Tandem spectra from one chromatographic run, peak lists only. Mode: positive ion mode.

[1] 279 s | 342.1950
74.0255|104
79.0543|94
81.0691|71
83.0855|155
125.0950|73
149.0242|236
156.1027|1000
157.1102|115
169.1233|198
193.0523|93
196.1374|265
207.1190|82
209.1296|72
214.1377|72
223.0754|109
297.1521|89
299.1692|391
312.1775|67
324.1694|67
325.1039|67
325.1587|155
325.2024|79

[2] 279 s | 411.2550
100.0817|510
100.1113|403
114.0860|312
114.0936|1000
128.0715|335
163.1156|339
220.1806|517
226.1451|434
227.0687|365
227.0838|593
243.1894|358
251.0514|320
258.0519|350
267.1696|559
287.1757|570
291.1418|335
326.2890|388
330.0937|304
354.0907|327
370.1744|434
375.2620|342
393.2873|715

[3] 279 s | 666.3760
103.0320|124
103.0420|471
104.1135|72
133.0872|1000
147.0625|161
147.0730|76
175.0953|124
177.1128|160
191.0912|117
221.1464|109
235.1164|202
235.1251|87
283.1700|103
305.0936|113
487.1353|76
489.5369|84
526.1138|95
530.3355|80
552.1006|89
609.2189|93
649.3613|242
666.3687|225

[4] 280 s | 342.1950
99.0465|121
103.0408|142
123.1216|213
135.0501|123
139.0508|161
156.1022|1000
157.1088|192
167.0470|104
196.1352|372
197.1316|140
210.1268|192
237.1024|211
238.0649|140
249.1261|152
250.1702|128
251.1605|125
255.1062|123
281.1044|116
285.1234|192
297.1485|201
299.1668|826
325.0752|107

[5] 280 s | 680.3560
103.0402|1000
131.0676|118
133.0887|122
147.0658|452
156.0863|69
177.1176|90
207.1230|245
209.1424|106
235.1159|93
235.1245|132
245.1350|84
279.1439|164
295.1833|175
323.1672|116
335.1439|72
355.2433|72
367.2039|78
540.1183|70
603.9304|76
617.3353|69
663.3453|66
664.3369|117

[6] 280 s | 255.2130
69.0704|45
83.0854|47
83.0915|58
93.0711|83
95.0856|67
100.1125|482
138.1276|57
139.1118|47
155.1533|126
156.1388|1000
157.1405|51
173.1667|66
238.2262|73

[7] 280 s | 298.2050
83.0830|64
105.0705|52
112.1137|1000
113.1146|97
165.0788|53
169.1308|48
171.1130|56
198.1491|84
209.1334|68
212.0994|40
213.1196|83
213.1315|75
263.1863|43
280.1668|170
280.1785|210
280.2008|49
281.1703|44

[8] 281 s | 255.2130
83.0841|78
83.0900|123
93.0708|137
95.0881|76
97.0637|42
100.1134|663
121.1024|75
138.1294|79
155.1525|88
156.1383|1000
157.1448|84
238.2221|66

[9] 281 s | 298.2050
83.0863|151
112.1106|1000
112.1181|854
119.0854|102
169.1039|71
169.1246|89
195.1212|78
199.0956|69
204.1048|65
210.0923|140
211.0933|116
211.1025|96
212.1061|225
213.1324|68
225.1326|66
239.0754|80
251.1046|107
265.0851|72
280.1693|936
281.1697|94
281.1837|118
298.2053|208

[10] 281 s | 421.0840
111.0050|394
114.0980|576
122.0710|727
147.0807|414
152.0987|394
186.1184|354
194.0841|364
215.0592|737
219.1663|455
224.0918|566
247.0477|414
247.0644|374
258.0925|1000
283.1996|414
305.1014|768
305.1594|455
319.1444|384
321.0874|566
321.2218|434
322.2233|980
355.2152|424
364.3625|758

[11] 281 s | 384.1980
58.0667|144
82.0632|147
83.0850|179
100.0394|193
100.1173|525
114.0882|263
114.0966|244
125.1022|207
141.0648|166
141.0715|313
160.1079|214
211.0647|144
223.1439|214
229.1438|158
253.0966|158
256.1819|224
286.1850|259
315.1520|252
325.1693|242
366.1247|172
367.1587|298
384.2014|1000

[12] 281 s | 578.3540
59.0502|108
89.0582|586
111.0789|123
119.0516|131
133.0852|1000
133.0924|438
134.0874|116
175.1050|243
177.1126|481
187.0710|104
209.1285|131
219.1320|373
243.1069|123
254.1282|146
265.0056|108
265.1703|138
279.0782|153
352.1718|127
404.1555|153
459.2788|112
513.2704|172
560.2270|228

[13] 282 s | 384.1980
70.0736|541
114.0873|671
133.0825|487
141.0630|909
151.0793|476
157.1023|541
160.1127|422
161.0630|498
187.0645|487
191.1072|638
198.1309|476
199.1530|444
203.0666|606
204.1022|465
209.1676|519
213.1945|433
219.0511|584
258.1815|411
309.2217|453
326.1088|595
340.2775|519
384.1945|1000

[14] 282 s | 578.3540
89.0583|582
131.0720|123
133.0853|598
133.0946|1000
134.0901|154
169.1023|277
177.1193|297
195.1181|127
209.1180|123
221.1361|154
247.1722|372
270.1925|131
435.3439|139
486.1832|131
490.7883|143
535.2916|154
543.2715|154
548.8760|147
560.2300|154
560.2717|182
561.3662|268
562.0951|209

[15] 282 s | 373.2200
81.0390|122
84.0954|131
97.1044|131
118.0906|168
133.1005|125
157.0458|131
159.0782|124
176.0717|122
215.1513|147
229.1210|186
239.1064|156
254.2104|1000
254.2223|412
256.2320|150
259.1736|147
285.1533|144
286.1519|180
325.1466|142
329.1727|199
330.2088|202
338.2310|504
356.2214|186

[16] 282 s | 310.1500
168.0821|461
169.0887|273
180.0784|41
195.1051|109
206.0983|41
208.1149|335
209.1133|60
221.1220|84
225.0890|44
259.1407|76
274.1651|59
277.1496|163
292.1702|1000
293.1732|228
295.1568|47

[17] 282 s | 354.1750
100.0751|81
147.0872|90
184.0716|79
193.0956|120
194.1247|109
211.1181|87
224.1093|85
225.1168|383
238.1206|178
238.1307|191
239.1281|153
241.1617|90
252.1377|85
254.8679|94
279.0010|83
293.1743|131
301.1496|90
308.1991|1000
308.2113|665
309.2106|333
336.2400|81
354.1739|159

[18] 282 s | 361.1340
149.0217|814
164.1220|442
171.0868|335
181.0913|237
189.0924|232
197.0949|353
209.0956|264
209.1329|233
216.0754|339
216.0898|442
217.0784|243
217.0906|396
221.1049|253
222.1422|288
233.1309|303
240.1453|275
251.1430|432
262.1430|1000
267.1401|260
280.1584|557
287.1828|646
313.1503|235

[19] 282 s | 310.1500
154.0671|109
168.0797|393
168.0885|179
169.0896|223
180.0797|66
194.0960|61
195.1070|102
208.1131|321
210.0934|41
221.1212|49
222.1283|70
250.1224|43
259.1375|57
277.1456|151
278.1526|40
292.1698|1000
293.1758|137
295.1554|58

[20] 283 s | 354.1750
125.0670|70
195.0994|73
209.1315|60
211.1058|85
213.1196|75
225.1163|314
237.1100|111
238.1183|236
238.1274|144
239.1296|195
251.1259|111
263.1693|80
279.0690|60
280.2155|66
292.1593|72
293.1666|78
293.1810|284
296.7048|89
297.1595|63
308.1952|575
308.2076|1000
309.2151|231

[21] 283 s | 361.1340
149.0261|724
183.1223|164
189.0923|267
197.0983|120
199.1109|124
199.1224|124
201.0689|118
211.1106|147
216.0835|139
233.1451|118
241.0827|109
251.1471|185
262.1416|366
267.1469|377
269.1524|126
279.1422|109
280.1554|1000
287.1913|120
295.1331|112
325.1677|114
340.1721|114
344.1783|122

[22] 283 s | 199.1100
82.0687|97
116.9783|41
127.0578|115
128.0568|41
143.0785|49
154.0649|131
155.0712|61
156.0817|350
157.0940|73
169.0749|46
171.1025|200
172.0719|137
172.0846|63
184.1124|1000
185.1211|448

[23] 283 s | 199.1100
78.0342|53
78.0403|41
127.0535|44
154.0702|74
156.0795|265
156.0871|130
157.0852|53
157.0956|82
158.0960|56
171.1053|57
172.0762|190
172.0857|62
184.1119|1000
185.1215|754

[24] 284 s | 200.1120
154.0666|89
156.0819|106
157.0888|148
172.0798|42
184.1126|1000
185.1197|634
186.1243|41

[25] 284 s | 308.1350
293.1420|1000
294.1409|118
294.1540|72

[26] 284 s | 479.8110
99.0892|116
114.0929|459
227.1818|193
228.1652|116
238.1714|222
266.1944|166
279.2065|312
279.7148|131
284.1671|144
287.7162|120
294.7098|134
295.2094|217
351.2507|418
351.7474|200
352.2556|225
360.2671|168
407.7940|1000
408.2892|260
416.8072|129
421.2598|131
445.2321|161
462.2154|125

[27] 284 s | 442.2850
100.1138|1000
115.1012|56
143.0909|47
155.0614|65
177.0544|51
177.0692|77
187.0908|53
188.0959|53
193.0903|55
199.9946|81
228.0765|47
231.1198|71
245.0460|48
246.0508|619
247.0657|55
276.1694|65
293.1631|75
318.1732|52
385.1712|59
385.1871|56
402.1352|59
437.3409|85

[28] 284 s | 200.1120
154.0625|46
156.0803|97
157.0883|52
172.0768|105
184.1123|1000
185.1195|659

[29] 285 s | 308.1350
280.1301|47
293.1414|1000
294.1487|120

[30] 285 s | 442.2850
81.0724|109
83.0855|110
99.0474|71
100.1142|1000
114.0926|87
125.0672|65
149.0815|87
155.0801|123
187.0927|100
192.1212|58
219.0232|72
231.0723|79
246.0501|651
249.1593|137
265.7273|75
275.1595|72
293.1581|107
324.1405|114
343.1282|61
360.0979|67
398.2826|58
399.1466|78

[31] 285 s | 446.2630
100.1117|1000
100.1171|293
101.1161|79
118.0883|69
126.1313|41
235.1175|49
238.9584|59
299.0868|71
299.1675|110
300.0916|44
301.2252|52
312.0454|55
316.7069|41
326.6543|45
350.0280|46
358.2499|45
411.1292|95

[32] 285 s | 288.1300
107.0851|729
119.0939|322
135.1249|305
142.0825|424
143.0899|297
146.1078|331
147.0612|424
159.0765|381
159.1051|466
169.0916|305
171.0828|314
173.1391|863
182.1151|331
183.1133|297
186.0859|305
189.0576|1000
193.1007|280
201.0674|491
202.2445|373
208.1230|755
242.1489|415
242.1607|381

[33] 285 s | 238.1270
137.9961|42
156.0801|1000
156.0909|181
157.0855|254
165.0657|50
178.0835|44
183.1289|66
211.0841|58

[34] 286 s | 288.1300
91.0573|456
107.0850|412
107.0931|691
109.1049|397
144.0490|412
147.1206|897
154.0632|441
175.0766|647
179.1202|647
179.1310|382
185.1736|603
187.1089|691
189.0547|1000
215.1912|927
225.1518|456
242.1790|382
247.1489|574
249.1651|632
256.2209|647
270.1969|853
272.2628|691
280.1805|500

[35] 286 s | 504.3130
89.0610|1000
99.0808|97
107.0727|90
131.0739|192
131.1145|83
133.0830|929
133.0894|896
134.0863|129
135.0874|119
143.1022|155
143.1107|236
175.0957|104
177.1012|102
177.1131|685
213.0244|109
225.0701|80
280.2191|163
327.2072|197
359.1914|124
409.9468|148
430.7957|92
502.1831|83

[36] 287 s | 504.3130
89.0556|147
89.0630|211
90.0647|113
99.0834|49
133.0869|1000
135.1090|86
143.1081|346
177.1151|212
179.1265|51
221.1414|55
227.1820|45
283.1893|89
284.1719|61
307.1999|56
339.1702|55
376.0737|46
400.2506|46
476.7411|45
487.2918|46
487.3347|49
496.3141|46
504.3083|59

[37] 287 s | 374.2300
72.0822|73
94.0693|80
95.0875|124
100.1129|69
101.1151|78
123.0498|94
133.1019|78
147.0787|94
147.1308|71
248.1259|66
255.0887|82
259.0692|151
265.1947|112
273.0475|73
280.2101|1000
287.1182|105
293.1387|94
300.2382|62
322.2758|96
339.3111|108
356.2951|71
357.3208|80

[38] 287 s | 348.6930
73.0285|322
80.0564|397
89.0599|1000
91.0627|170
102.0678|144
123.0850|232
133.0854|144
144.0995|178
149.0672|164
175.1429|167
198.1402|172
203.1218|150
205.0910|245
240.1893|139
246.1428|158
249.1351|208
276.1488|144
282.1575|247
283.1720|272
284.1715|239
300.1712|606
301.1735|331

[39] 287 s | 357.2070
73.0266|328
73.0348|237
80.0555|603
87.0450|107
89.0568|893
89.0642|972
90.0599|120
90.0660|113
102.0628|346
102.0686|940
117.0927|122
124.0799|109
133.0865|1000
177.1080|197
177.1155|336
195.1210|168
227.1178|142
229.1381|115
243.0740|111
296.1699|148
297.1495|207
339.2069|189

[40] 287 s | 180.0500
77.0469|44
98.9634|61
98.9919|56
127.0525|54
127.0611|45
140.0469|94
140.0553|53
151.0489|42
151.0552|150
152.0626|1000
153.0571|56
153.0703|413
154.0704|121
156.9095|49
163.0569|41
166.0644|290
166.0793|66
178.0669|45

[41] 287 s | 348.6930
73.0282|403
80.0502|174
80.0556|547
88.0525|189
89.0618|1000
99.0605|246
106.0664|264
124.0826|295
133.0867|347
133.0953|262
159.1125|228
181.0981|200
206.0892|285
236.1150|178
248.1297|314
252.1530|468
253.1532|281
254.1420|192
262.1679|178
271.1750|306
282.1594|258
300.1697|342

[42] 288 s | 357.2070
55.0564|58
58.0412|146
73.0294|257
80.0544|255
89.0597|1000
90.0649|41
102.0678|551
124.0825|252
133.0811|387
133.0894|590
155.1007|42
169.0690|43
177.1117|146
241.1052|59
242.0623|42
257.1375|46
258.1506|58
267.1308|43
270.0835|65
270.0959|48
339.1508|58
357.2123|45

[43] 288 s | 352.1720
100.1121|47
124.0773|64
134.0857|43
194.1055|48
195.0900|51
201.0667|47
228.1911|83
237.1167|50
254.1146|40
266.1099|46
280.2049|206
281.2120|1000
282.2224|49
293.1361|48
298.1185|72

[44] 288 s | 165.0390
79.0522|99
82.0716|269
91.0580|126
92.0555|225
103.0514|104
106.0239|110
107.0627|175
109.0208|99
115.0569|247
117.0679|154
118.0533|99
128.0549|208
139.0482|268
139.0561|1000
140.0473|258
148.1098|159
163.0489|104
163.0576|208
163.0660|181

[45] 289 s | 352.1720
100.1093|54
210.1140|41
224.0630|42
237.1301|44
242.1620|60
264.0780|46
266.1146|42
280.2073|234
281.2108|1000
282.2043|41
282.2181|85
311.1468|42

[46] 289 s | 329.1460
165.0730|70
166.0778|91
167.0813|83
181.1031|305
195.0782|84
197.0981|185
207.0813|100
209.0968|1000
210.0988|129
219.0803|223
224.0883|90
224.1073|172
225.0900|116
227.1088|693
237.0878|182
237.0977|212
243.1038|366
265.1600|75
283.1704|84
311.1659|632
312.1679|80
312.1854|74

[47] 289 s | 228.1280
82.0673|100
91.0561|54
100.0765|1000
111.0453|434
112.0487|41
118.0665|48
119.0667|61
128.0750|172
129.0752|44
145.0695|43
146.0829|144
182.1573|515
183.1571|60

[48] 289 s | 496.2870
89.0593|846
111.0426|150
114.0906|196
133.0863|423
137.0599|140
211.1159|365
222.1517|413
225.1225|143
225.1395|161
236.1258|143
261.0909|203
276.7260|140
280.2121|1000
281.2063|272
332.1449|217
342.1373|171
343.8673|199
349.1858|164
350.2026|154
413.1582|147
456.7914|143
473.3052|175

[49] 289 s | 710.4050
89.0574|178
89.0667|214
103.0398|384
131.0683|212
133.0857|619
147.0660|294
150.1452|134
177.1076|169
191.0947|169
271.1967|128
333.1711|122
365.1934|1000
366.2070|658
467.3514|154
513.7718|360
551.2819|116
581.4067|137
650.3544|180
675.3306|180
693.3931|625
696.9410|128
710.4062|244

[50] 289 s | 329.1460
166.0738|93
167.0881|189
169.1022|122
181.1003|328
195.0791|107
197.0989|110
209.0980|1000
210.1033|148
212.1027|129
219.0843|471
224.0840|237
224.1082|591
225.0933|159
227.1066|913
230.1166|121
237.0945|554
243.1038|381
276.1778|144
293.1519|261
311.1658|758
312.1657|92
312.1976|155

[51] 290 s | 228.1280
82.0641|71
83.0834|46
100.0754|1000
100.0810|327
110.0589|40
110.0653|96
111.0448|400
118.0634|73
118.0741|42
119.0675|97
119.0759|56
128.0720|181
129.0717|75
145.0769|70
146.0773|135
182.1548|409
182.1652|107
183.1555|46

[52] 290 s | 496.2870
87.0454|242
89.0626|333
100.1220|290
102.0570|220
111.0411|266
114.0891|231
133.0908|1000
155.0656|231
177.1108|231
191.1025|215
254.1894|301
276.7399|451
280.2000|490
280.2107|288
310.0981|210
341.7879|263
355.2278|236
371.2544|263
384.2865|226
451.2045|220
480.0618|274
488.3286|253

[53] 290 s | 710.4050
89.0589|538
103.0424|762
103.0494|657
133.0855|475
175.1019|308
177.1173|359
303.1027|461
365.1900|674
365.2076|627
422.1559|342
535.2538|350
563.2429|1000
565.4202|359
578.0747|359
647.3040|410
692.4724|393
693.3879|948
693.4611|342
693.5630|359
694.4769|342
701.8957|376
710.4122|900

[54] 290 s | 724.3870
103.0372|589
103.0427|1000
131.0692|124
133.0893|346
144.0677|108
147.0646|517
147.0777|200
163.0928|120
177.1136|155
191.0916|282
235.1266|650
252.1588|108
279.1383|222
323.1739|149
355.2026|114
409.1520|159
411.1978|152
661.3707|127
707.3771|441
708.3964|165
714.8757|102
724.3785|551

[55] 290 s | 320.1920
96.0523|93
100.1084|61
123.0794|69
123.0880|52
126.0956|85
163.1164|53
165.0900|1000
165.0988|413
166.0945|104
197.1392|116
199.1104|50
201.0531|86
214.1410|50
214.1646|55
224.1317|50
238.1934|63
251.0500|61
265.2240|73
278.1302|70
279.2223|103
280.0940|50
283.2451|116

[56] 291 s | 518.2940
87.0454|110
89.0558|99
89.0620|251
89.0688|199
100.1173|103
103.0371|336
103.0430|108
133.0890|1000
163.1041|141
177.1119|385
187.1358|104
195.1245|150
207.0654|128
235.1228|139
239.1564|107
243.1346|91
275.1600|107
275.1859|105
391.2696|135
443.1751|117
446.3672|144
501.2906|137

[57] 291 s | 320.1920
100.1131|252
119.0870|105
121.0987|81
123.0775|115
124.0852|102
130.0879|113
133.1107|79
148.0855|96
159.1167|82
165.0898|1000
165.0998|260
166.0912|132
166.0999|79
166.1218|123
201.0521|84
230.2371|184
257.1175|86
265.2423|77
279.1104|82
284.1646|165
302.1773|103
302.2567|77

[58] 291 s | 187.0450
91.0519|205
100.9419|47
115.0562|1000
116.0583|216
116.0667|238
117.0712|54
127.0609|76
128.0616|145
129.0673|123
129.0817|46
131.0857|138
141.0692|110
141.0770|61
142.0739|41
145.0654|57
157.0676|52
158.0725|57
169.0634|66
173.0670|61

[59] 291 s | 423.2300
100.1168|476
114.0913|667
133.0862|286
140.0460|365
182.1642|389
210.1510|603
210.1632|487
213.1930|429
261.1212|516
264.2084|302
267.1705|524
281.2240|302
294.1769|445
303.7304|373
319.1371|1000
325.1256|421
341.1711|286
345.0954|397
351.7505|660
365.1879|516
365.2658|603
383.1463|754

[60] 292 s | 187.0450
91.0557|342
92.0575|41
115.0560|1000
116.0622|432
117.0723|51
128.0630|217
128.0694|244
129.0643|61
129.0728|148
130.0799|42
131.0829|99
131.0897|73
131.0964|58
141.0715|302
143.0852|42
144.0536|43
145.0690|72
157.1033|48
169.0647|86
172.0906|52

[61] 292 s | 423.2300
130.0697|413
130.0851|400
147.0779|663
152.0509|475
179.0761|825
207.0648|425
240.2248|463
241.2000|463
258.1531|513
261.1435|675
266.1883|438
272.2107|638
310.1143|963
311.2304|550
312.1796|413
321.1641|615
335.0987|813
344.2348|438
351.7478|913
361.2007|613
405.2282|1000
405.2461|821

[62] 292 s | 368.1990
95.0890|78
111.0758|63
113.0243|54
113.9789|56
114.0920|80
131.0924|125
144.0961|57
175.0864|68
201.1058|58
201.1179|330
203.0102|48
228.1414|42
237.1054|50
275.1730|55
286.1876|46
299.1644|56
307.2270|1000
308.2172|49
308.2405|138
339.2084|59
350.2123|48
351.1807|46

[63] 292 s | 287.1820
98.0912|54
98.0969|68
108.0422|41
123.0557|167
159.1155|48
161.0611|46
164.1225|49
175.0815|41
189.0890|199
205.1345|1000
206.1352|121
206.1446|50
224.1511|45

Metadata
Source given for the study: cover crops
Preparation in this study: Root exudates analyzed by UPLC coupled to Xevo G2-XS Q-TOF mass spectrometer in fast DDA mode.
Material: root exudate
Data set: CoverCrop RootExudates LCMS/MS DDA
